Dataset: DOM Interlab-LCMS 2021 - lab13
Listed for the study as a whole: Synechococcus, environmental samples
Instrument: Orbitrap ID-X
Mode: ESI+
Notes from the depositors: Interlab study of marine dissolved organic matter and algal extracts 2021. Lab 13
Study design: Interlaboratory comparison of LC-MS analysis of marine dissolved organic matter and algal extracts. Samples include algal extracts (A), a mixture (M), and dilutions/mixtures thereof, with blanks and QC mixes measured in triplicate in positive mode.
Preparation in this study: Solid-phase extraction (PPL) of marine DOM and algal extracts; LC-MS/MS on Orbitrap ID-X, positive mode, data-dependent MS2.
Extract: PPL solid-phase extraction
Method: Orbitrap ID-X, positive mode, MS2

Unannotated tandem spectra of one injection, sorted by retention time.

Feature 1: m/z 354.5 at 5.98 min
| m/z | rel. int. |
|---|---|
| 291.4 | 160 |
| 294.5 | 871 |
| 319.4 | 219 |
| 319.5 | 133 |
| 322.4 | 206 |
| 337.5 | 212 |
| 354.5 | 231 |
| 354.5 | 999 |
| 354.6 | 278 |
| 354.6 | 535 |

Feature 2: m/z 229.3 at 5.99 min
| m/z | rel. int. |
|---|---|
| 81.2 | 178 |
| 105.2 | 262 |
| 109.2 | 999 |
| 137.2 | 401 |
| 151.2 | 247 |
| 179.2 | 348 |
| 183.3 | 339 |
| 195.3 | 135 |
| 211.3 | 143 |
| 229.4 | 176 |

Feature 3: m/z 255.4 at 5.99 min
| m/z | rel. int. |
|---|---|
| 123.2 | 426 |
| 139.2 | 504 |
| 149.2 | 506 |
| 177.3 | 790 |
| 191.3 | 999 |
| 195.3 | 425 |
| 201.3 | 499 |
| 209.3 | 462 |
| 219.3 | 725 |
| 237.3 | 496 |

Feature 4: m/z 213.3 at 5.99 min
| m/z | rel. int. |
|---|---|
| 93.2 | 111 |
| 95.1 | 186 |
| 107.2 | 248 |
| 117.2 | 151 |
| 131.2 | 240 |
| 149.2 | 366 |
| 159.2 | 319 |
| 177.3 | 999 |
| 195.3 | 225 |
| 213.3 | 191 |

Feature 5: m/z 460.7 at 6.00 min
| m/z | rel. int. |
|---|---|
| 89.1 | 333 |
| 117.2 | 999 |
| 133.2 | 330 |
| 161.2 | 122 |
| 397.5 | 101 |
| 407.5 | 161 |
| 425.6 | 206 |
| 443.7 | 252 |
| 460.7 | 130 |
| 460.7 | 289 |

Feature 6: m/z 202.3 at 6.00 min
| m/z | rel. int. |
|---|---|
| 81.2 | 59 |
| 93.2 | 66 |
| 107.2 | 397 |
| 109.2 | 152 |
| 121.2 | 199 |
| 139.2 | 68 |
| 149.2 | 364 |
| 161.2 | 70 |
| 167.3 | 999 |
| 185.3 | 134 |

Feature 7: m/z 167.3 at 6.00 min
| m/z | rel. int. |
|---|---|
| 79.1 | 258 |
| 81.2 | 214 |
| 85.0 | 159 |
| 93.2 | 190 |
| 107.2 | 324 |
| 107.2 | 999 |
| 109.2 | 577 |
| 121.2 | 257 |
| 149.2 | 491 |
| 167.3 | 717 |

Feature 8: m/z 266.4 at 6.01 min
| m/z | rel. int. |
|---|---|
| 182.2 | 305 |
| 192.3 | 64 |
| 206.3 | 46 |
| 234.3 | 75 |
| 248.3 | 84 |
| 248.4 | 24 |
| 266.4 | 999 |
| 266.4 | 77 |
| 266.4 | 65 |
| 266.5 | 157 |

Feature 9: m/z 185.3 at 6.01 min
| m/z | rel. int. |
|---|---|
| 79.1 | 661 |
| 81.2 | 259 |
| 107.2 | 999 |
| 109.2 | 529 |
| 111.2 | 383 |
| 121.2 | 428 |
| 125.2 | 263 |
| 135.2 | 424 |
| 149.2 | 642 |
| 167.3 | 826 |

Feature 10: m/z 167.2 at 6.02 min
| m/z | rel. int. |
|---|---|
| 79.1 | 369 |
| 81.2 | 248 |
| 85.0 | 357 |
| 93.2 | 253 |
| 107.2 | 910 |
| 107.2 | 999 |
| 109.2 | 711 |
| 121.2 | 260 |
| 149.2 | 577 |
| 167.3 | 848 |

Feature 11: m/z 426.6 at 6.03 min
| m/z | rel. int. |
|---|---|
| 331.4 | 328 |
| 345.5 | 360 |
| 363.5 | 447 |
| 373.5 | 359 |
| 391.5 | 999 |
| 391.6 | 288 |
| 408.6 | 257 |
| 409.6 | 777 |
| 426.6 | 686 |
| 426.6 | 574 |

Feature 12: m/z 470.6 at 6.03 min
| m/z | rel. int. |
|---|---|
| 389.5 | 414 |
| 389.5 | 484 |
| 407.5 | 389 |
| 417.5 | 314 |
| 417.6 | 671 |
| 435.6 | 807 |
| 435.6 | 999 |
| 453.6 | 421 |
| 453.6 | 604 |
| 470.7 | 593 |

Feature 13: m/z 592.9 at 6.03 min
| m/z | rel. int. |
|---|---|
| 87.1 | 169 |
| 89.1 | 133 |
| 103.1 | 999 |
| 133.2 | 123 |
| 173.5 | 319 |
| 575.8 | 114 |
| 575.9 | 148 |
| 592.8 | 188 |
| 592.9 | 175 |
| 592.9 | 141 |

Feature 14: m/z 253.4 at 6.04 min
| m/z | rel. int. |
|---|---|
| 59.1 | 999 |
| 60.1 | 208 |
| 105.2 | 139 |
| 147.2 | 195 |
| 175.2 | 214 |
| 193.3 | 285 |
| 207.3 | 263 |
| 221.3 | 139 |
| 253.3 | 338 |
| 253.4 | 160 |

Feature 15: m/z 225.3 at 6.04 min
| m/z | rel. int. |
|---|---|
| 95.1 | 380 |
| 107.2 | 999 |
| 119.2 | 80 |
| 147.2 | 89 |
| 151.2 | 658 |
| 161.3 | 122 |
| 165.3 | 92 |
| 167.2 | 524 |
| 179.3 | 152 |
| 207.3 | 110 |

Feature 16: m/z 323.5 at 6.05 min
| m/z | rel. int. |
|---|---|
| 84.1 | 267 |
| 98.2 | 652 |
| 120.2 | 558 |
| 180.3 | 466 |
| 231.3 | 365 |
| 245.4 | 533 |
| 291.4 | 370 |
| 305.5 | 999 |
| 323.5 | 387 |
| 323.5 | 455 |

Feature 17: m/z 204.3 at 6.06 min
| m/z | rel. int. |
|---|---|
| 81.2 | 143 |
| 109.2 | 357 |
| 137.2 | 999 |
| 155.2 | 57 |
| 169.3 | 98 |
| 173.3 | 102 |
| 187.3 | 200 |

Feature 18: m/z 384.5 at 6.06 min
| m/z | rel. int. |
|---|---|
| 261.4 | 329 |
| 289.4 | 347 |
| 303.4 | 497 |
| 307.4 | 361 |
| 321.5 | 512 |
| 331.4 | 432 |
| 349.5 | 999 |
| 349.5 | 370 |
| 367.5 | 811 |
| 384.5 | 526 |

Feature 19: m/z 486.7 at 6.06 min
| m/z | rel. int. |
|---|---|
| 373.5 | 391 |
| 391.5 | 370 |
| 405.6 | 411 |
| 419.5 | 414 |
| 433.6 | 673 |
| 433.6 | 334 |
| 451.6 | 480 |
| 451.6 | 999 |
| 452.6 | 365 |
| 469.6 | 377 |

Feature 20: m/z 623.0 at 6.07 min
| m/z | rel. int. |
|---|---|
| 87.1 | 285 |
| 89.1 | 666 |
| 103.1 | 999 |
| 133.2 | 516 |
| 173.5 | 296 |
| 173.5 | 239 |
| 177.3 | 202 |
| 605.9 | 352 |
| 606.9 | 165 |
| 623.0 | 309 |

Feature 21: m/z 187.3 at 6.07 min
| m/z | rel. int. |
|---|---|
| 80.1 | 42 |
| 81.2 | 195 |
| 82.2 | 300 |
| 109.2 | 251 |
| 110.2 | 602 |
| 128.2 | 44 |
| 137.2 | 142 |
| 138.2 | 999 |
| 156.2 | 60 |
| 156.3 | 132 |

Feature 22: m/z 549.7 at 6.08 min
| m/z | rel. int. |
|---|---|
| 95.1 | 238 |
| 145.2 | 315 |
| 147.2 | 999 |
| 173.5 | 532 |
| 191.3 | 438 |
| 497.8 | 529 |
| 532.7 | 370 |
| 549.8 | 306 |
| 549.8 | 399 |
| 549.8 | 293 |

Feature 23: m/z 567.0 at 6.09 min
| m/z | rel. int. |
|---|---|
| 114.2 | 87 |
| 209.4 | 98 |
| 228.4 | 50 |
| 322.6 | 113 |
| 435.8 | 117 |
| 436.8 | 43 |
| 453.8 | 35 |
| 549.0 | 302 |
| 550.0 | 154 |
| 567.0 | 999 |

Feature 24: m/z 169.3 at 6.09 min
| m/z | rel. int. |
|---|---|
| 81.2 | 153 |
| 82.2 | 330 |
| 99.1 | 135 |
| 100.1 | 168 |
| 110.2 | 430 |
| 124.2 | 190 |
| 127.2 | 320 |
| 128.2 | 999 |
| 142.2 | 264 |
| 152.2 | 306 |

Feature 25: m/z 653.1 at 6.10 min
| m/z | rel. int. |
|---|---|
| 87.1 | 170 |
| 89.1 | 999 |
| 131.2 | 61 |
| 133.2 | 922 |
| 175.3 | 54 |
| 177.3 | 319 |
| 221.4 | 67 |
| 636.0 | 559 |
| 637.0 | 185 |
| 653.1 | 402 |

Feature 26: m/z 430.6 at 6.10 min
| m/z | rel. int. |
|---|---|
| 123.2 | 208 |
| 216.3 | 999 |
| 335.4 | 175 |
| 349.5 | 176 |
| 363.5 | 177 |
| 367.5 | 191 |
| 377.5 | 221 |
| 395.5 | 409 |
| 413.6 | 232 |
| 430.7 | 413 |

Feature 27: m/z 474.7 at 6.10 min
| m/z | rel. int. |
|---|---|
| 103.1 | 424 |
| 103.2 | 70 |
| 117.2 | 999 |
| 161.2 | 110 |
| 421.6 | 124 |
| 439.6 | 79 |
| 439.6 | 148 |
| 440.6 | 63 |
| 457.7 | 75 |
| 474.7 | 222 |

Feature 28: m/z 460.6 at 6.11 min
| m/z | rel. int. |
|---|---|
| 349.4 | 477 |
| 349.5 | 487 |
| 367.5 | 617 |
| 377.5 | 571 |
| 391.5 | 539 |
| 395.5 | 748 |
| 409.6 | 999 |
| 427.6 | 993 |
| 445.6 | 635 |
| 445.6 | 461 |

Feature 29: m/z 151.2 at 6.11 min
| m/z | rel. int. |
|---|---|
| 55.1 | 143 |
| 67.1 | 174 |
| 79.1 | 223 |
| 81.2 | 354 |
| 95.1 | 881 |
| 95.2 | 206 |
| 105.2 | 291 |
| 109.2 | 514 |
| 123.2 | 587 |
| 151.2 | 999 |

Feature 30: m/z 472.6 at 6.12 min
| m/z | rel. int. |
|---|---|
| 103.1 | 475 |
| 117.2 | 999 |
| 161.2 | 137 |
| 379.5 | 110 |
| 407.5 | 146 |
| 421.6 | 204 |
| 439.6 | 99 |
| 439.6 | 290 |
| 439.6 | 109 |
| 457.6 | 105 |

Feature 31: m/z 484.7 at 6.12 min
| m/z | rel. int. |
|---|---|
| 403.5 | 447 |
| 421.6 | 450 |
| 431.6 | 605 |
| 431.6 | 621 |
| 435.6 | 381 |
| 449.6 | 999 |
| 449.6 | 816 |
| 467.6 | 545 |
| 467.7 | 395 |
| 484.7 | 444 |

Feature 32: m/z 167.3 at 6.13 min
| m/z | rel. int. |
|---|---|
| 55.1 | 406 |
| 79.1 | 267 |
| 85.0 | 322 |
| 93.2 | 231 |
| 107.2 | 754 |
| 109.2 | 656 |
| 111.2 | 262 |
| 139.2 | 351 |
| 149.2 | 491 |
| 167.3 | 999 |

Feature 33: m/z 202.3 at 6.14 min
| m/z | rel. int. |
|---|---|
| 107.2 | 221 |
| 109.2 | 123 |
| 114.2 | 98 |
| 121.2 | 167 |
| 139.2 | 100 |
| 149.2 | 208 |
| 167.3 | 999 |
| 185.3 | 224 |
| 187.3 | 149 |
| 202.3 | 96 |

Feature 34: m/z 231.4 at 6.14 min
| m/z | rel. int. |
|---|---|
| 69.1 | 558 |
| 107.2 | 999 |
| 111.2 | 421 |
| 135.2 | 558 |
| 143.2 | 598 |
| 163.2 | 256 |
| 195.3 | 258 |
| 222.4 | 459 |
| 231.3 | 393 |
| 231.4 | 284 |

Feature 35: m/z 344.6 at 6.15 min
| m/z | rel. int. |
|---|---|
| 62.1 | 53 |
| 81.2 | 55 |
| 101.1 | 59 |
| 102.2 | 999 |
| 123.2 | 188 |
| 128.2 | 40 |
| 344.5 | 64 |
| 344.6 | 127 |
| 344.6 | 705 |

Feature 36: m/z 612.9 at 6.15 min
| m/z | rel. int. |
|---|---|
| 124.2 | 114 |
| 125.2 | 136 |
| 142.2 | 207 |
| 173.5 | 82 |
| 184.3 | 999 |
| 185.3 | 113 |
| 216.3 | 86 |

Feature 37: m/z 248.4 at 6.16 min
| m/z | rel. int. |
|---|---|
| 107.2 | 602 |
| 129.2 | 331 |
| 135.2 | 431 |
| 163.2 | 430 |
| 195.3 | 368 |
| 213.3 | 645 |
| 248.3 | 401 |
| 248.4 | 293 |
| 248.4 | 999 |
| 248.4 | 382 |

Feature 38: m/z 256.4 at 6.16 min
| m/z | rel. int. |
|---|---|
| 122.2 | 66 |
| 136.2 | 107 |
| 164.2 | 142 |
| 168.3 | 63 |
| 192.3 | 363 |
| 196.3 | 309 |
| 224.3 | 999 |
| 256.4 | 74 |

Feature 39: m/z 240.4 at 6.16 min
| m/z | rel. int. |
|---|---|
| 69.1 | 999 |
| 87.1 | 272 |
| 104.2 | 577 |
| 121.2 | 165 |
| 165.3 | 270 |
| 172.3 | 396 |
| 180.3 | 146 |
| 222.3 | 147 |
| 240.4 | 136 |
| 240.4 | 943 |

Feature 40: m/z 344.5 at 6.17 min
| m/z | rel. int. |
|---|---|
| 62.1 | 44 |
| 81.2 | 65 |
| 101.1 | 45 |
| 102.2 | 999 |
| 123.2 | 173 |
| 128.2 | 49 |
| 309.4 | 70 |
| 344.5 | 101 |
| 344.6 | 264 |
| 344.6 | 783 |

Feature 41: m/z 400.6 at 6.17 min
| m/z | rel. int. |
|---|---|
| 305.4 | 288 |
| 337.5 | 404 |
| 347.5 | 280 |
| 347.5 | 262 |
| 365.5 | 659 |
| 365.5 | 449 |
| 383.5 | 539 |
| 400.6 | 999 |
| 400.6 | 274 |
| 400.6 | 312 |

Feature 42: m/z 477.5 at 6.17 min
| m/z | rel. int. |
|---|---|
| 97.1 | 312 |
| 150.2 | 160 |
| 169.2 | 49 |
| 277.2 | 999 |
| 278.3 | 85 |
| 477.5 | 789 |
| 477.6 | 47 |
| 477.7 | 99 |
| 477.7 | 124 |
| 477.7 | 60 |

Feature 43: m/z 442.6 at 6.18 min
| m/z | rel. int. |
|---|---|
| 347.5 | 360 |
| 361.5 | 404 |
| 379.5 | 373 |
| 389.5 | 432 |
| 389.5 | 340 |
| 393.5 | 300 |
| 407.5 | 999 |
| 407.6 | 579 |
| 425.6 | 734 |
| 442.6 | 315 |

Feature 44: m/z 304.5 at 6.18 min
| m/z | rel. int. |
|---|---|
| 82.1 | 121 |
| 105.1 | 68 |
| 150.2 | 65 |
| 182.3 | 999 |
| 304.5 | 710 |

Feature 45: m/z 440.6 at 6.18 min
| m/z | rel. int. |
|---|---|
| 345.5 | 285 |
| 359.5 | 420 |
| 377.5 | 286 |
| 387.5 | 497 |
| 405.5 | 477 |
| 405.6 | 999 |
| 423.5 | 477 |
| 423.6 | 761 |
| 440.6 | 350 |
| 440.6 | 548 |

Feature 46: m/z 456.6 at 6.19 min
| m/z | rel. int. |
|---|---|
| 343.5 | 300 |
| 375.5 | 395 |
| 389.5 | 334 |
| 393.5 | 400 |
| 403.5 | 500 |
| 407.5 | 310 |
| 421.6 | 999 |
| 421.6 | 306 |
| 439.6 | 695 |
| 456.6 | 539 |

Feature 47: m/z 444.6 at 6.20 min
| m/z | rel. int. |
|---|---|
| 349.5 | 352 |
| 363.5 | 388 |
| 377.5 | 388 |
| 381.5 | 275 |
| 391.5 | 551 |
| 395.5 | 280 |
| 409.6 | 999 |
| 409.6 | 269 |
| 427.6 | 562 |
| 444.7 | 409 |

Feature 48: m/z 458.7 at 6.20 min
| m/z | rel. int. |
|---|---|
| 347.5 | 360 |
| 365.5 | 535 |
| 379.5 | 531 |
| 393.5 | 524 |
| 397.5 | 403 |
| 407.5 | 603 |
| 407.6 | 440 |
| 425.6 | 999 |
| 425.6 | 425 |
| 443.6 | 389 |

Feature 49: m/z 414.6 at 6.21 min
| m/z | rel. int. |
|---|---|
| 321.4 | 440 |
| 335.4 | 472 |
| 335.5 | 469 |
| 349.4 | 427 |
| 353.5 | 493 |
| 363.5 | 620 |
| 381.5 | 904 |
| 381.5 | 999 |
| 399.5 | 464 |
| 399.6 | 403 |

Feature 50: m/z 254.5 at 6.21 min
| m/z | rel. int. |
|---|---|
| 84.2 | 268 |
| 111.2 | 113 |
| 167.3 | 48 |
| 173.5 | 41 |
| 195.3 | 28 |
| 198.3 | 49 |
| 236.4 | 62 |
| 237.3 | 30 |
| 254.4 | 58 |
| 254.5 | 999 |

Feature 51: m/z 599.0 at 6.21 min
| m/z | rel. int. |
|---|---|
| 114.2 | 65 |
| 173.5 | 173 |
| 184.3 | 47 |
| 259.5 | 85 |
| 372.7 | 61 |
| 485.9 | 121 |
| 581.0 | 47 |
| 581.8 | 62 |
| 598.9 | 54 |
| 599.0 | 999 |

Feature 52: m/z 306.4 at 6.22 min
| m/z | rel. int. |
|---|---|
| 82.1 | 197 |
| 182.3 | 587 |
| 183.3 | 717 |
| 184.3 | 564 |
| 246.4 | 171 |
| 274.4 | 508 |
| 306.4 | 395 |
| 306.5 | 999 |
| 306.5 | 975 |
| 306.5 | 404 |

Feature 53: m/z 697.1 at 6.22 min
| m/z | rel. int. |
|---|---|
| 87.1 | 169 |
| 89.1 | 999 |
| 131.2 | 77 |
| 133.2 | 862 |
| 173.5 | 127 |
| 177.3 | 304 |
| 221.4 | 90 |
| 680.1 | 433 |
| 681.1 | 215 |
| 697.1 | 347 |

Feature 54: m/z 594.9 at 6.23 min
| m/z | rel. int. |
|---|---|
| 77.1 | 143 |
| 95.1 | 260 |
| 145.2 | 235 |
| 147.2 | 999 |
| 173.5 | 410 |
| 191.3 | 348 |
| 259.5 | 167 |
| 541.8 | 208 |
| 559.7 | 176 |
| 594.9 | 200 |

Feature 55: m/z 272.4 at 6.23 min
| m/z | rel. int. |
|---|---|
| 109.2 | 105 |
| 111.2 | 999 |
| 121.2 | 104 |
| 139.2 | 137 |
| 167.3 | 731 |
| 209.3 | 179 |
| 237.3 | 129 |
| 255.4 | 402 |
| 272.4 | 114 |
| 272.5 | 343 |

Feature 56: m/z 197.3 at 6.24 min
| m/z | rel. int. |
|---|---|
| 71.1 | 278 |
| 91.1 | 312 |
| 93.2 | 522 |
| 95.1 | 372 |
| 99.1 | 926 |
| 133.2 | 662 |
| 137.2 | 280 |
| 151.3 | 644 |
| 179.3 | 999 |
| 197.3 | 323 |

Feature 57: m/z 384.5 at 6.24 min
| m/z | rel. int. |
|---|---|
| 289.4 | 404 |
| 303.4 | 495 |
| 307.4 | 293 |
| 321.5 | 565 |
| 331.4 | 343 |
| 349.5 | 999 |
| 349.5 | 392 |
| 367.5 | 927 |
| 384.5 | 501 |
| 384.6 | 325 |

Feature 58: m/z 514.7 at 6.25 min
| m/z | rel. int. |
|---|---|
| 419.5 | 377 |
| 433.6 | 374 |
| 461.6 | 786 |
| 461.6 | 659 |
| 465.6 | 376 |
| 479.6 | 999 |
| 479.7 | 818 |
| 480.6 | 478 |
| 497.7 | 454 |
| 514.7 | 335 |

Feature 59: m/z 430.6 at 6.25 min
| m/z | rel. int. |
|---|---|
| 319.4 | 368 |
| 337.5 | 438 |
| 347.5 | 275 |
| 351.5 | 390 |
| 365.5 | 534 |
| 369.5 | 266 |
| 379.5 | 684 |
| 383.5 | 337 |
| 397.5 | 999 |
| 415.6 | 432 |

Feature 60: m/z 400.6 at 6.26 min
| m/z | rel. int. |
|---|---|
| 305.4 | 425 |
| 319.4 | 351 |
| 333.4 | 372 |
| 337.5 | 532 |
| 347.5 | 369 |
| 351.5 | 407 |
| 365.5 | 999 |
| 365.5 | 745 |
| 383.5 | 672 |
| 400.6 | 722 |

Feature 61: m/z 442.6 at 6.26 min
| m/z | rel. int. |
|---|---|
| 347.5 | 369 |
| 361.5 | 457 |
| 379.5 | 376 |
| 389.5 | 326 |
| 389.5 | 367 |
| 393.5 | 422 |
| 407.5 | 999 |
| 407.6 | 561 |
| 425.6 | 671 |
| 442.6 | 393 |

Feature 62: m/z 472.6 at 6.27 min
| m/z | rel. int. |
|---|---|
| 359.5 | 378 |
| 377.5 | 352 |
| 391.5 | 428 |
| 405.5 | 434 |
| 419.5 | 576 |
| 419.6 | 513 |
| 423.5 | 374 |
| 437.6 | 999 |
| 437.6 | 701 |
| 455.6 | 582 |

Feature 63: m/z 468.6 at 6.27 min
| m/z | rel. int. |
|---|---|
| 387.5 | 405 |
| 405.6 | 332 |
| 415.6 | 443 |
| 415.6 | 299 |
| 433.6 | 999 |
| 433.6 | 487 |
| 451.6 | 703 |
| 452.6 | 316 |
| 468.7 | 491 |
| 468.7 | 579 |

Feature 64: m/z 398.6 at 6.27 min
| m/z | rel. int. |
|---|---|
| 303.4 | 319 |
| 317.5 | 335 |
| 335.5 | 371 |
| 345.5 | 402 |
| 363.5 | 327 |
| 363.5 | 999 |
| 381.5 | 778 |
| 398.5 | 335 |
| 398.6 | 403 |
| 398.6 | 475 |

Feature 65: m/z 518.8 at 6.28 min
| m/z | rel. int. |
|---|---|
| 103.1 | 564 |
| 117.2 | 999 |
| 161.2 | 134 |
| 451.6 | 74 |
| 465.6 | 82 |
| 465.6 | 76 |
| 483.6 | 138 |
| 483.7 | 79 |
| 501.8 | 99 |
| 518.8 | 308 |

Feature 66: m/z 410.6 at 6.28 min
| m/z | rel. int. |
|---|---|
| 347.5 | 559 |
| 357.5 | 490 |
| 375.5 | 999 |
| 392.6 | 446 |
| 393.5 | 439 |
| 393.5 | 933 |
| 410.6 | 585 |
| 410.6 | 922 |
| 410.6 | 511 |
| 410.7 | 514 |

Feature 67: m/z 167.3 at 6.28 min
| m/z | rel. int. |
|---|---|
| 79.1 | 422 |
| 81.2 | 297 |
| 93.2 | 359 |
| 105.2 | 238 |
| 107.2 | 845 |
| 109.2 | 410 |
| 121.2 | 300 |
| 131.2 | 322 |
| 149.2 | 999 |
| 167.3 | 425 |

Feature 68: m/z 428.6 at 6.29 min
| m/z | rel. int. |
|---|---|
| 315.4 | 278 |
| 333.5 | 342 |
| 347.5 | 386 |
| 361.5 | 283 |
| 365.5 | 293 |
| 375.5 | 532 |
| 393.5 | 500 |
| 393.5 | 999 |
| 411.5 | 443 |
| 411.6 | 567 |

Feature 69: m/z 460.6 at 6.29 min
| m/z | rel. int. |
|---|---|
| 181.3 | 428 |
| 234.4 | 478 |
| 367.5 | 526 |
| 377.5 | 473 |
| 381.5 | 584 |
| 395.5 | 702 |
| 409.6 | 999 |
| 427.5 | 439 |
| 427.6 | 875 |
| 445.6 | 631 |

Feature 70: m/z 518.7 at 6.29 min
| m/z | rel. int. |
|---|---|
| 87.1 | 215 |
| 89.1 | 102 |
| 103.1 | 498 |
| 117.2 | 999 |
| 133.2 | 111 |
| 161.2 | 146 |
| 483.7 | 106 |
| 501.8 | 110 |
| 518.8 | 87 |
| 518.8 | 424 |

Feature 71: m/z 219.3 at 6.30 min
| m/z | rel. int. |
|---|---|
| 55.1 | 72 |
| 63.1 | 85 |
| 83.2 | 109 |
| 159.2 | 72 |
| 162.2 | 166 |
| 173.5 | 59 |
| 178.3 | 58 |
| 219.3 | 999 |
| 219.3 | 97 |
| 219.3 | 147 |

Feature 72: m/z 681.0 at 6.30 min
| m/z | rel. int. |
|---|---|
| 87.1 | 159 |
| 89.1 | 102 |
| 103.1 | 999 |
| 133.2 | 106 |
| 147.2 | 152 |
| 173.5 | 136 |
| 235.4 | 102 |
| 681.0 | 116 |
| 681.0 | 374 |
| 681.2 | 96 |

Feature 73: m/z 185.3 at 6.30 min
| m/z | rel. int. |
|---|---|
| 79.1 | 244 |
| 81.2 | 210 |
| 93.2 | 270 |
| 107.2 | 560 |
| 109.2 | 182 |
| 121.2 | 271 |
| 125.2 | 281 |
| 131.2 | 239 |
| 149.2 | 999 |
| 167.3 | 500 |

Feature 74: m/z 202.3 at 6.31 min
| m/z | rel. int. |
|---|---|
| 79.1 | 108 |
| 93.2 | 120 |
| 107.2 | 331 |
| 109.2 | 82 |
| 121.2 | 168 |
| 125.2 | 160 |
| 131.2 | 154 |
| 149.2 | 845 |
| 167.3 | 999 |
| 185.3 | 265 |

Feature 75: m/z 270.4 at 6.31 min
| m/z | rel. int. |
|---|---|
| 178.3 | 491 |
| 196.3 | 598 |
| 206.3 | 405 |
| 210.3 | 315 |
| 238.3 | 999 |
| 252.4 | 247 |
| 270.4 | 614 |
| 270.4 | 260 |
| 270.5 | 394 |
| 270.5 | 395 |

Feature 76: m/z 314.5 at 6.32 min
| m/z | rel. int. |
|---|---|
| 149.2 | 140 |
| 156.3 | 96 |
| 236.4 | 70 |
| 254.5 | 75 |
| 279.4 | 113 |
| 296.5 | 71 |
| 297.4 | 91 |
| 314.5 | 76 |
| 314.5 | 324 |
| 314.5 | 999 |

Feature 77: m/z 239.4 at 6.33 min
| m/z | rel. int. |
|---|---|
| 109.2 | 687 |
| 124.2 | 999 |
| 149.2 | 794 |
| 161.3 | 495 |
| 179.3 | 496 |
| 198.3 | 894 |
| 198.3 | 552 |
| 221.3 | 803 |
| 239.3 | 503 |
| 239.5 | 438 |

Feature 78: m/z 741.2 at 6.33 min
| m/z | rel. int. |
|---|---|
| 87.1 | 186 |
| 89.1 | 999 |
| 133.2 | 828 |
| 173.5 | 61 |
| 175.3 | 56 |
| 177.3 | 211 |
| 221.4 | 64 |
| 724.2 | 365 |
| 725.2 | 180 |
| 741.2 | 321 |

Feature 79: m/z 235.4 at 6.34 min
| m/z | rel. int. |
|---|---|
| 105.2 | 64 |
| 119.2 | 70 |
| 147.2 | 78 |
| 175.2 | 95 |
| 176.3 | 72 |
| 190.3 | 999 |
| 191.3 | 150 |
| 235.3 | 129 |
| 235.4 | 74 |
| 235.4 | 401 |

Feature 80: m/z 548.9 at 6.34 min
| m/z | rel. int. |
|---|---|
| 89.1 | 483 |
| 117.2 | 999 |
| 133.2 | 382 |
| 177.3 | 121 |
| 495.7 | 174 |
| 531.7 | 247 |
| 531.8 | 156 |
| 548.8 | 154 |
| 548.8 | 330 |
| 548.9 | 227 |

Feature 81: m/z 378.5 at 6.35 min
| m/z | rel. int. |
|---|---|
| 158.2 | 551 |
| 220.3 | 91 |
| 330.4 | 61 |
| 346.5 | 69 |
| 348.4 | 67 |
| 360.5 | 65 |
| 378.5 | 999 |
| 378.6 | 74 |
| 378.6 | 141 |
| 378.6 | 72 |

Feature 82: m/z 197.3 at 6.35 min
| m/z | rel. int. |
|---|---|
| 91.1 | 360 |
| 93.2 | 383 |
| 107.2 | 482 |
| 119.2 | 500 |
| 133.2 | 693 |
| 135.3 | 418 |
| 137.2 | 515 |
| 161.3 | 388 |
| 179.3 | 999 |
| 197.3 | 946 |

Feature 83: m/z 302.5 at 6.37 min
| m/z | rel. int. |
|---|---|
| 173.5 | 11 |
| 214.4 | 86 |
| 229.4 | 194 |
| 286.3 | 8 |
| 287.3 | 116 |
| 288.3 | 17 |
| 302.4 | 421 |
| 302.5 | 999 |

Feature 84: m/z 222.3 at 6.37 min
| m/z | rel. int. |
|---|---|
| 58.1 | 145 |
| 148.2 | 241 |
| 162.2 | 999 |
| 162.3 | 173 |
| 190.3 | 363 |
| 208.3 | 430 |
| 222.3 | 592 |
| 222.3 | 671 |
| 222.4 | 251 |
| 222.4 | 157 |

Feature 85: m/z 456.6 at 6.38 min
| m/z | rel. int. |
|---|---|
| 343.5 | 332 |
| 375.5 | 408 |
| 389.5 | 335 |
| 393.5 | 330 |
| 403.5 | 482 |
| 407.5 | 375 |
| 421.6 | 999 |
| 421.6 | 394 |
| 439.6 | 642 |
| 456.6 | 352 |

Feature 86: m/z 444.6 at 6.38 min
| m/z | rel. int. |
|---|---|
| 331.4 | 392 |
| 349.5 | 383 |
| 363.5 | 419 |
| 377.5 | 431 |
| 381.5 | 339 |
| 391.5 | 596 |
| 395.5 | 391 |
| 409.6 | 999 |
| 409.6 | 268 |
| 427.6 | 570 |

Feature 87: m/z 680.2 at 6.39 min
| m/z | rel. int. |
|---|---|
| 114.2 | 84 |
| 209.4 | 82 |
| 228.4 | 46 |
| 322.6 | 96 |
| 341.6 | 35 |
| 435.8 | 60 |
| 549.0 | 81 |
| 662.2 | 221 |
| 663.2 | 133 |
| 680.2 | 999 |

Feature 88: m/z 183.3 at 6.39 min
| m/z | rel. int. |
|---|---|
| 67.1 | 509 |
| 81.2 | 381 |
| 91.1 | 689 |
| 93.2 | 448 |
| 95.2 | 567 |
| 109.2 | 351 |
| 109.2 | 769 |
| 119.2 | 999 |
| 123.2 | 411 |
| 137.2 | 742 |

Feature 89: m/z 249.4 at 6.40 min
| m/z | rel. int. |
|---|---|
| 85.0 | 66 |
| 162.3 | 84 |
| 176.3 | 44 |
| 189.3 | 52 |
| 190.3 | 878 |
| 204.3 | 999 |
| 232.3 | 132 |
| 249.4 | 65 |
| 249.4 | 118 |

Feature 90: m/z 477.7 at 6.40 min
| m/z | rel. int. |
|---|---|
| 173.5 | 97 |
| 425.6 | 80 |
| 445.6 | 80 |
| 459.6 | 86 |
| 460.6 | 110 |
| 460.7 | 84 |
| 460.7 | 999 |
| 477.7 | 330 |
| 477.7 | 398 |
| 477.7 | 170 |

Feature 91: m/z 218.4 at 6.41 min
| m/z | rel. int. |
|---|---|
| 95.2 | 147 |
| 119.2 | 466 |
| 137.2 | 472 |
| 173.5 | 272 |
| 201.3 | 999 |
| 218.3 | 233 |
| 218.3 | 152 |
| 218.4 | 157 |
| 218.4 | 322 |
| 218.4 | 955 |

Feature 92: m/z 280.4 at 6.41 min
| m/z | rel. int. |
|---|---|
| 113.2 | 306 |
| 220.3 | 158 |
| 248.3 | 134 |
| 248.4 | 185 |
| 262.4 | 242 |
| 280.4 | 196 |
| 280.4 | 999 |
| 280.4 | 235 |
| 280.5 | 460 |
| 280.5 | 334 |

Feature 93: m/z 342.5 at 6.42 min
| m/z | rel. int. |
|---|---|
| 72.2 | 212 |
| 171.3 | 215 |
| 177.3 | 350 |
| 202.4 | 283 |
| 270.5 | 476 |
| 291.4 | 186 |
| 300.5 | 999 |
| 308.6 | 157 |
| 309.4 | 323 |
| 327.5 | 194 |

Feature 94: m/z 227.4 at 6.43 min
| m/z | rel. int. |
|---|---|
| 57.1 | 292 |
| 91.1 | 476 |
| 95.1 | 229 |
| 99.1 | 173 |
| 109.2 | 393 |
| 113.2 | 999 |
| 145.2 | 236 |
| 163.3 | 329 |
| 191.3 | 582 |
| 209.3 | 438 |

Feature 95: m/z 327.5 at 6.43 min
| m/z | rel. int. |
|---|---|
| 97.1 | 162 |
| 111.1 | 210 |
| 141.2 | 299 |
| 145.2 | 153 |
| 173.2 | 146 |
| 241.4 | 159 |
| 249.4 | 142 |
| 277.4 | 198 |
| 309.5 | 315 |
| 327.5 | 999 |

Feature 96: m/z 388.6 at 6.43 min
| m/z | rel. int. |
|---|---|
| 215.4 | 73 |
| 293.4 | 74 |
| 325.5 | 69 |
| 335.5 | 55 |
| 339.4 | 52 |
| 353.5 | 121 |
| 353.5 | 68 |
| 371.5 | 52 |
| 388.6 | 82 |
| 388.6 | 999 |

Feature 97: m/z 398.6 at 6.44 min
| m/z | rel. int. |
|---|---|
| 117.2 | 999 |
| 161.2 | 101 |
| 305.4 | 93 |
| 319.4 | 76 |
| 337.5 | 112 |
| 347.5 | 92 |
| 365.5 | 187 |
| 365.5 | 132 |
| 383.5 | 120 |
| 383.5 | 75 |

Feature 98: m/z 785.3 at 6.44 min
| m/z | rel. int. |
|---|---|
| 87.1 | 149 |
| 89.1 | 907 |
| 133.2 | 999 |
| 173.5 | 229 |
| 175.3 | 150 |
| 177.3 | 385 |
| 221.4 | 151 |
| 768.2 | 394 |
| 769.2 | 243 |
| 785.3 | 418 |

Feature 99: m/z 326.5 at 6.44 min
| m/z | rel. int. |
|---|---|
| 249.4 | 351 |
| 263.4 | 464 |
| 291.4 | 635 |
| 294.4 | 428 |
| 309.4 | 999 |
| 309.5 | 361 |
| 326.5 | 634 |
| 326.5 | 396 |
| 326.5 | 481 |
| 326.6 | 761 |

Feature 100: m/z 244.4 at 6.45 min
| m/z | rel. int. |
|---|---|
| 95.2 | 257 |
| 99.1 | 999 |
| 113.2 | 426 |
| 163.3 | 274 |
| 170.2 | 317 |
| 191.3 | 577 |
| 209.3 | 895 |
| 227.4 | 487 |
| 244.4 | 304 |
| 244.4 | 282 |

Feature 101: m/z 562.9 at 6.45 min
| m/z | rel. int. |
|---|---|
| 87.1 | 455 |
| 89.1 | 197 |
| 103.1 | 538 |
| 117.2 | 999 |
| 133.2 | 135 |
| 161.2 | 165 |
| 173.5 | 259 |
| 545.7 | 98 |
| 562.8 | 134 |
| 562.9 | 282 |

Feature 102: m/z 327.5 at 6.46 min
| m/z | rel. int. |
|---|---|
| 111.1 | 195 |
| 119.2 | 181 |
| 141.2 | 285 |
| 145.2 | 227 |
| 235.3 | 163 |
| 241.4 | 183 |
| 296.4 | 163 |
| 309.5 | 381 |
| 310.4 | 177 |
| 327.5 | 999 |

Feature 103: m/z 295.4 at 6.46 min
| m/z | rel. int. |
|---|---|
| 173.5 | 352 |
| 196.2 | 525 |
| 205.3 | 363 |
| 219.3 | 461 |
| 236.3 | 365 |
| 236.4 | 536 |
| 261.4 | 498 |
| 264.4 | 696 |
| 278.4 | 576 |
| 279.4 | 999 |

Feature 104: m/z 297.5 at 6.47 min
| m/z | rel. int. |
|---|---|
| 81.2 | 130 |
| 95.2 | 135 |
| 107.2 | 116 |
| 109.2 | 197 |
| 177.3 | 129 |
| 191.3 | 121 |
| 219.3 | 142 |
| 279.4 | 109 |
| 297.4 | 150 |
| 297.5 | 999 |

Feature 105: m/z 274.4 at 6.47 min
| m/z | rel. int. |
|---|---|
| 101.2 | 366 |
| 111.2 | 340 |
| 111.2 | 430 |
| 113.2 | 567 |
| 175.3 | 265 |
| 193.3 | 730 |
| 211.3 | 410 |
| 221.3 | 529 |
| 239.4 | 999 |
| 257.4 | 270 |

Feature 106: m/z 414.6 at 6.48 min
| m/z | rel. int. |
|---|---|
| 303.4 | 383 |
| 321.4 | 310 |
| 321.5 | 360 |
| 335.5 | 405 |
| 363.5 | 508 |
| 367.5 | 347 |
| 381.5 | 620 |
| 381.5 | 999 |
| 399.5 | 386 |
| 399.6 | 462 |

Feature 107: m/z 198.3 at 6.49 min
| m/z | rel. int. |
|---|---|
| 124.2 | 999 |
| 138.2 | 221 |
| 152.3 | 43 |
| 166.3 | 93 |
| 198.3 | 352 |

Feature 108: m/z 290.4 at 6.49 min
| m/z | rel. int. |
|---|---|
| 163.2 | 173 |
| 169.3 | 191 |
| 177.3 | 402 |
| 181.3 | 147 |
| 195.3 | 360 |
| 205.3 | 170 |
| 223.3 | 248 |
| 227.4 | 438 |
| 237.3 | 599 |
| 290.5 | 999 |

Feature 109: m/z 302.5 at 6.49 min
| m/z | rel. int. |
|---|---|
| 175.2 | 30 |
| 189.3 | 33 |
| 193.3 | 44 |
| 207.3 | 43 |
| 214.4 | 76 |
| 229.4 | 183 |
| 235.3 | 136 |
| 253.4 | 98 |
| 302.4 | 41 |
| 302.5 | 999 |

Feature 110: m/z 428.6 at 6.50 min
| m/z | rel. int. |
|---|---|
| 333.5 | 339 |
| 347.5 | 370 |
| 361.5 | 355 |
| 365.5 | 294 |
| 375.5 | 500 |
| 379.5 | 299 |
| 393.5 | 459 |
| 393.5 | 999 |
| 411.5 | 370 |
| 411.6 | 604 |

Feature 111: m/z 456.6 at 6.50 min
| m/z | rel. int. |
|---|---|
| 361.5 | 419 |
| 375.5 | 431 |
| 389.5 | 344 |
| 393.5 | 384 |
| 403.5 | 552 |
| 407.5 | 405 |
| 421.6 | 999 |
| 421.6 | 381 |
| 439.6 | 766 |
| 456.6 | 376 |

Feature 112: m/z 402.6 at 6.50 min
| m/z | rel. int. |
|---|---|
| 289.4 | 393 |
| 307.4 | 509 |
| 321.5 | 495 |
| 335.4 | 454 |
| 339.5 | 417 |
| 349.5 | 558 |
| 367.5 | 999 |
| 385.5 | 459 |
| 402.6 | 865 |
| 402.7 | 419 |

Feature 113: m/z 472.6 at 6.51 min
| m/z | rel. int. |
|---|---|
| 377.5 | 525 |
| 391.5 | 543 |
| 405.5 | 522 |
| 409.6 | 465 |
| 419.5 | 466 |
| 419.6 | 653 |
| 437.6 | 999 |
| 437.6 | 863 |
| 455.6 | 585 |
| 472.7 | 476 |

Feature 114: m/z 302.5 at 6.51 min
| m/z | rel. int. |
|---|---|
| 193.3 | 37 |
| 207.3 | 33 |
| 214.4 | 63 |
| 229.4 | 142 |
| 235.3 | 117 |
| 253.4 | 67 |
| 285.4 | 31 |
| 302.4 | 31 |
| 302.5 | 33 |
| 302.5 | 999 |

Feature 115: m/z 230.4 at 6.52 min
| m/z | rel. int. |
|---|---|
| 111.2 | 17 |
| 171.1 | 27 |
| 189.2 | 19 |
| 195.3 | 18 |
| 199.1 | 248 |
| 202.4 | 19 |
| 230.3 | 19 |
| 230.3 | 37 |
| 230.4 | 36 |
| 230.4 | 999 |

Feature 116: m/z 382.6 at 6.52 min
| m/z | rel. int. |
|---|---|
| 171.3 | 437 |
| 173.5 | 414 |
| 319.5 | 366 |
| 347.5 | 483 |
| 347.5 | 763 |
| 365.5 | 589 |
| 365.5 | 999 |
| 382.5 | 639 |
| 382.6 | 542 |
| 382.6 | 639 |

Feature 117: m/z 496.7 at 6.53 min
| m/z | rel. int. |
|---|---|
| 173.5 | 422 |
| 415.6 | 435 |
| 443.6 | 551 |
| 461.6 | 869 |
| 461.6 | 999 |
| 462.6 | 484 |
| 479.6 | 732 |
| 479.7 | 856 |
| 496.7 | 610 |
| 496.7 | 544 |

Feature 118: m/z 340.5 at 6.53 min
| m/z | rel. int. |
|---|---|
| 95.2 | 190 |
| 175.3 | 248 |
| 202.3 | 166 |
| 203.3 | 257 |
| 294.5 | 463 |
| 305.4 | 170 |
| 308.4 | 142 |
| 323.5 | 197 |
| 340.5 | 999 |
| 340.6 | 143 |
